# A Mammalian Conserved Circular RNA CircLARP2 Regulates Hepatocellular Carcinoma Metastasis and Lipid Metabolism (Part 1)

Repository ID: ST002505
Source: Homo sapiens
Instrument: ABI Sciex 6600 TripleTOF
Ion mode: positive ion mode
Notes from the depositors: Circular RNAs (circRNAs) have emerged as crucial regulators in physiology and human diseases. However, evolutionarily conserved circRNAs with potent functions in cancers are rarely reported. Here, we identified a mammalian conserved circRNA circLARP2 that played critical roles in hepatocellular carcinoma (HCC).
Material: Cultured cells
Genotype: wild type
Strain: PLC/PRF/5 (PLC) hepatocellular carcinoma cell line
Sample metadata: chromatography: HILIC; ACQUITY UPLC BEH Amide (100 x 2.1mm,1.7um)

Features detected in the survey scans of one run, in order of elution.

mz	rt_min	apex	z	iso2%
339.2888	13.90	5.2e6	1	-
1279.5245	13.90	2.4e6	-	-
1460.2324	13.90	2.3e6	1	-
866.6601	13.91	4.9e6	1	57
790.6675	13.91	3.7e6	1	-
800.6508	13.91	2.1e6	-	-
918.6921	13.91	1.5e6	1	-
603.5312	13.93	7.6e6	-	-
645.5412	13.93	6.8e6	1	-
905.6674	13.93	6.1e6	1	17
636.6282	13.93	4.9e6	1	-
671.5573	13.93	4.8e6	1	-
854.6982	13.93	4.1e6	-	-
899.6528	13.93	3.1e6	-	-
1151.8213	13.93	2.4e6	-	-
782.5659	13.93	2.4e6	-	-
850.6718	13.93	2.2e6	-	-
838.1830	13.93	2.1e6	-	-
658.6094	13.93	2.0e6	1	-
618.6176	13.93	1.9e6	1	-
708.5102	13.93	1.5e6	-	-
1172.7994	13.96	2.9e6	1	33
629.5473	13.96	2.2e6	1	-
610.6126	13.99	3.3e6	1	-
866.6991	14.01	1.7e6	1	-
580.6018	14.01	1.5e6	1	-
732.5836	14.04	2.2e6	-	-
990.7705	14.04	1.5e6	-	-
686.5835	14.05	1.2e7	1	13
693.6879	14.05	1.1e7	1	-
749.7472	14.05	7.2e6	1	20
721.7170	14.05	6.4e6	1	-
1010.7463	14.05	5.1e6	1	21
692.6649	14.05	4.3e6	-	-
646.6474	14.05	4.3e6	1	-
970.7543	14.05	3.3e6	-	-
687.6267	14.05	2.8e6	1	-
1341.3067	14.05	2.2e6	1	48
266.2835	14.05	1.5e6	-	-
820.7006	14.07	1.4e7	1	19
1296.2483	14.07	1.3e7	1	49
860.6931	14.07	1.3e7	1	17
828.6457	14.07	1.0e7	1	14
600.6064	14.07	9.9e6	1	12
976.7639	14.07	9.4e6	1	20
658.6488	14.07	6.8e6	1	-
735.7314	14.07	5.4e6	1	16
998.7465	14.07	4.9e6	1	-
878.6599	14.07	2.3e6	1	-
1367.9118	14.07	2.3e6	1	-
773.6538	14.07	1.7e6	-	-
838.7161	14.10	1.0e7	1	-
652.6586	14.10	6.3e6	1	-
1292.2154	14.11	2.0e7	1	39
282.2785	14.11	1.3e7	1	-
802.6302	14.11	1.3e7	1	16
1270.2318	14.11	7.6e6	1	38
711.6274	14.11	5.4e6	1	-
252.2680	14.11	3.6e6	-	-
654.6393	14.11	1.4e6	-	-
1482.2990	14.12	6.9e6	1	56
636.6265	14.12	5.9e6	1	-
661.6112	14.12	5.1e6	1	-
574.5914	14.12	4.8e6	1	-
660.5673	14.12	2.7e6	-	-
824.6874	14.12	1.7e6	1	-
773.6214	14.12	1.7e6	-	-
1266.1996	14.14	1.3e7	1	39
843.7301	14.14	4.9e6	1	16
667.6720	14.14	4.3e6	1	-
1244.2182	14.14	4.0e6	1	34
723.7311	14.14	3.2e6	1	-
695.6975	14.14	2.5e6	1	-
709.7163	14.14	1.8e6	1	-
308.2940	14.14	1.6e6	-	-
899.7993	14.14	1.4e6	1	-
1456.2826	14.16	1.6e7	1	51
857.7536	14.16	1.6e7	1	15
651.6462	14.16	1.2e7	1	-
1624.3857	14.16	1.1e7	1	54
602.6222	14.16	4.0e6	1	-
666.6494	14.16	3.3e6	-	-
1434.2987	14.16	3.2e6	1	-
896.6489	14.16	2.7e6	1	19
905.7169	14.16	2.1e6	-	-
913.8159	14.16	1.8e6	1	-
922.7231	14.16	1.8e6	1	-
866.6095	14.16	1.5e6	-	-
1646.3670	14.17	2.1e7	1	65
850.6517	14.17	1.2e7	1	-
656.6324	14.17	8.7e6	1	-
236.2366	14.17	3.9e6	-	-
856.7354	14.17	2.3e6	-	-
865.6070	14.17	1.7e6	-	-
368.3878	14.17	1.6e6	-	-
674.6430	14.18	2.4e6	1	-
904.7130	14.20	3.7e6	-	-
880.7136	14.20	2.9e6	1	-
884.7083	14.21	8.1e6	1	-
988.7636	14.21	6.7e6	1	20
971.7566	14.21	2.3e6	-	-
902.6629	14.21	2.1e6	1	-
696.6251	14.21	1.5e6	1	-
1485.3062	14.21	1.5e6	-	-
1010.7461	14.23	3.6e6	1	23
838.6824	14.23	2.3e6	-	-
647.6511	14.23	1.4e6	-	-
839.6949	14.24	7.8e6	1	-
612.6066	14.26	1.8e7	-	-
1318.2309	14.26	1.8e7	1	42
828.6824	14.26	1.4e7	-	-
262.2524	14.26	1.4e7	1	-
854.6980	14.26	1.1e7	1	-
692.6649	14.26	4.2e6	-	-
802.6676	14.26	3.5e6	-	-
600.6063	14.26	2.8e6	-	-
1296.2478	14.26	2.5e6	1	43
721.7170	14.26	2.2e6	1	-
735.7317	14.26	2.0e6	1	15
280.2629	14.26	1.9e6	1	-
886.7154	14.26	1.7e6	-	-
686.5834	14.28	7.4e6	1	12
693.6882	14.28	4.0e6	-	-
749.7472	14.28	3.0e6	1	16
906.2576	14.31	5.9e6	1	81
858.6922	14.33	4.4e6	1	-
851.6979	14.34	8.3e6	1	15
490.4976	14.36	1.4e6	1	-
660.6643	14.39	2.2e6	1	10
1186.8151	14.41	5.7e6	1	30
1164.8333	14.41	4.7e6	1	29
1146.8231	14.41	1.6e6	1	28
826.6649	14.41	1.5e6	1	-
688.5997	14.41	1.4e6	1	17
672.6253	14.43	1.5e7	1	11
804.6827	14.45	9.5e6	1	15
856.7124	14.45	3.5e6	1	-
1000.7712	14.45	1.6e6	1	-
308.2942	14.45	1.4e6	1	-
864.6678	14.45	1.3e6	1	-
848.6935	14.46	1.4e7	1	-
808.7011	14.46	7.4e6	1	17
826.7113	14.46	5.3e6	1	14
830.6969	14.50	1.6e7	1	16
836.6938	14.50	1.1e7	1	17
646.6100	14.50	9.5e6	1	-
606.6175	14.50	5.2e6	1	10
814.7144	14.50	4.9e6	-	-
852.6769	14.50	2.1e6	1	-
634.6464	14.50	1.6e6	1	-
880.7145	14.51	2.0e6	1	-
684.6257	14.55	1.4e7	1	13
662.6438	14.57	7.0e6	1	13
626.6212	14.57	1.9e6	1	-
668.6542	14.58	5.2e6	1	12
690.6363	14.58	1.9e6	1	15
1320.2471	14.60	1.4e6	1	45
786.6364	14.62	4.5e6	1	-
646.6464	14.62	4.0e6	1	11
837.6812	14.62	1.4e6	-	-
808.6184	14.62	1.4e6	1	-
848.6937	14.64	1.5e7	1	22
600.6068	14.64	1.5e7	1	10
264.2681	14.64	9.9e6	1	-
1294.2315	14.64	8.8e6	1	51
808.7011	14.64	8.2e6	1	17
826.7114	14.64	6.0e6	1	17
674.5832	14.64	5.0e6	1	19
800.6880	14.64	3.0e6	1	16
737.7478	14.64	1.8e6	1	17
588.6070	14.64	1.7e6	1	-
709.7173	14.64	1.4e6	1	-
250.2525	14.65	2.8e6	1	-
680.6649	14.65	2.8e6	-	-
681.6864	14.65	2.4e6	1	-
1002.7801	14.67	8.4e6	1	25
1024.7619	14.68	8.8e6	1	23
984.7695	14.68	4.5e6	1	22
660.6644	14.70	4.5e6	1	12
920.7066	14.70	3.9e6	1	-
625.6313	14.72	1.5e6	-	-
846.6933	14.75	8.3e6	1	-
662.6437	14.75	2.0e6	-	-
605.5472	14.77	1.1e7	1	-
1230.1160	14.77	3.8e6	1	35
715.5425	14.77	1.5e6	1	-
341.3046	14.79	1.0e7	1	-
894.6906	14.79	6.4e6	1	18
1272.1267	14.79	6.3e6	1	37
663.5315	14.79	6.2e6	1	13
642.6019	14.79	5.5e6	1	-
313.2731	14.79	3.7e6	1	-
670.6344	14.79	3.2e6	1	-
565.5546	14.79	2.7e6	1	-
633.5816	14.79	1.5e6	1	-
339.2890	14.80	2.3e6	1	-
659.5943	14.80	1.9e6	1	15
694.6336	14.80	1.8e6	1	26
922.7223	14.80	1.8e6	1	-
865.7124	14.82	6.6e6	1	16
